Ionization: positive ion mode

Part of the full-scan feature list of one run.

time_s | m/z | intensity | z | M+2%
43 | 528.888 | 6.5e1 | - | -
43 | 726.870 | 5.9e1 | - | -
43 | 584.899 | 5.5e1 | - | -
43 | 443.884 | 5.0e1 | - | -
43 | 868.844 | 4.7e1 | - | -
43 | 123.045 | 4.6e1 | - | -
43 | 558.858 | 4.5e1 | - | -
43 | 585.894 | 4.4e1 | - | -
43 | 453.906 | 4.3e1 | - | -
43 | 152.042 | 3.8e1 | - | -
43 | 500.898 | 3.7e1 | - | -
43 | 116.990 | 3.6e1 | - | -
43 | 699.863 | 3.0e1 | - | -
43 | 110.311 | 2.9e1 | - | -
43 | 475.787 | 2.9e1 | - | -
43 | 983.810 | 2.7e1 | - | -
43 | 928.819 | 2.5e1 | - | -
43 | 156.020 | 2.4e1 | - | -
43 | 799.822 | 2.1e1 | - | -
43 | 828.341 | 2.0e1 | - | -
43 | 233.923 | 1.8e1 | - | -
43 | 218.989 | 1.7e1 | - | -
43 | 755.350 | 1.6e1 | - | -
43 | 441.885 | 6.8e1 | - | -
43 | 869.840 | 5.9e1 | - | -
43 | 583.903 | 5.1e1 | - | -
43 | 499.911 | 5.0e1 | - | -
43 | 215.920 | 4.9e1 | - | -
43 | 757.842 | 4.9e1 | - | -
43 | 481.863 | 4.8e1 | - | -
43 | 582.901 | 4.8e1 | - | -
43 | 133.004 | 4.8e1 | - | -
43 | 753.865 | 4.7e1 | - | -
43 | 300.909 | 4.4e1 | - | -
43 | 682.836 | 4.1e1 | - | -
43 | 203.975 | 3.9e1 | - | -
43 | 153.039 | 3.5e1 | - | -
43 | 899.809 | 3.4e1 | - | -
43 | 115.993 | 3.2e1 | - | -
43 | 813.829 | 3.0e1 | - | -
